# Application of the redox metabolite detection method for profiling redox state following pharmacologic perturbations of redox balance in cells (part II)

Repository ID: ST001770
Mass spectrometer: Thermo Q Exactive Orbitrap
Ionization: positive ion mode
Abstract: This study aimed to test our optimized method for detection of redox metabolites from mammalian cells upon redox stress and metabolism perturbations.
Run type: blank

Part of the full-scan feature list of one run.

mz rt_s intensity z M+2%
292.908 603 6.0e4 - -
197.008 603 5.4e4 - -
82.014 605 1.3e5 - -
162.929 607 2.0e5 - -
261.946 610 4.9e4 - -
100.076 612 5.0e4 - -
124.041 614 6.5e4 - -
291.640 618 4.8e4 - -
139.018 620 1.1e5 - -
220.919 620 9.9e4 - -
274.944 620 4.7e4 - -
186.185 623 4.5e4 - -
139.018 627 8.6e4 - -
156.138 627 4.9e4 - -
170.118 627 4.6e4 - -
98.984 631 1.2e5 - -
212.105 631 5.9e4 - -
96.957 634 6.4e4 - -
229.235 634 5.2e4 - -
155.118 634 5.1e4 - -
88.112 634 4.9e4 - -
316.188 636 1.5e5 - -
686.200 636 5.0e4 - -
122.006 638 8.7e4 - -
212.106 638 6.0e4 - -
164.067 640 1.4e5 - -
236.897 640 5.9e4 - -
100.076 640 4.7e4 - -
191.128 651 5.0e4 - -
139.018 655 8.1e4 - -
365.207 655 4.5e4 - -
760.219 658 4.8e4 - -
98.984 660 1.2e5 - -
139.018 662 9.5e4 - -
221.138 662 5.0e4 - -
212.105 669 5.7e4 - -
212.087 669 4.9e4 - -
198.906 671 5.0e4 - -
139.018 675 8.2e4 - -
125.038 677 5.0e4 - -
351.937 682 4.5e4 - -
124.087 684 9.1e5 - -
139.018 684 9.4e4 - -
212.106 684 5.5e4 - -
153.051 684 5.1e4 - -
171.100 686 5.0e4 - -
202.069 688 4.7e4 - -
222.921 691 5.6e4 - -
291.640 691 5.1e4 - -
223.954 691 5.1e4 - -
212.087 693 5.0e4 - -
251.046 693 4.9e4 - -
100.024 693 4.5e4 - -
139.018 695 7.5e4 - -
212.106 701 6.7e4 - -
257.153 704 4.8e4 - -
73.065 708 4.6e4 - -
124.041 710 4.8e4 - -
300.201 712 5.3e4 - -
164.921 726 1.3e5 - -
98.984 726 1.2e5 - -
142.939 728 1.0e5 - -
212.105 728 6.3e4 - -
139.018 732 8.5e4 - -
257.152 732 5.5e4 - -
611.184 732 5.3e4 - -
212.105 739 5.0e4 - -
226.097 745 4.8e4 - -
98.984 747 1.2e5 - -
212.105 747 5.8e4 - -
257.152 752 4.5e4 - -
291.640 754 5.3e4 - -
365.207 754 4.8e4 - -
238.180 756 6.2e4 - -
139.018 761 7.7e4 - -
212.105 761 6.1e4 - -
239.932 761 5.2e4 - -
136.105 761 4.7e4 - -
277.179 761 4.6e4 - -
198.906 763 6.7e4 - -
217.950 769 8.9e4 - -
212.105 772 5.3e4 - -
226.904 772 4.6e4 - -
238.898 772 4.6e4 - -
139.018 774 7.9e4 - -
174.947 774 4.6e4 - -
254.994 776 4.9e4 - -
218.984 778 8.3e4 - -
291.640 778 4.6e4 - -
164.930 782 1.9e5 - -
222.921 785 5.1e4 - -
247.165 787 5.0e4 - -
220.133 793 8.9e4 - -
212.084 793 6.7e4 - -
230.175 793 5.6e4 - -
139.018 798 8.6e4 - -
186.912 798 7.9e4 - -
383.217 800 5.7e4 - -
139.018 802 7.7e4 - -
225.196 802 5.5e4 - -
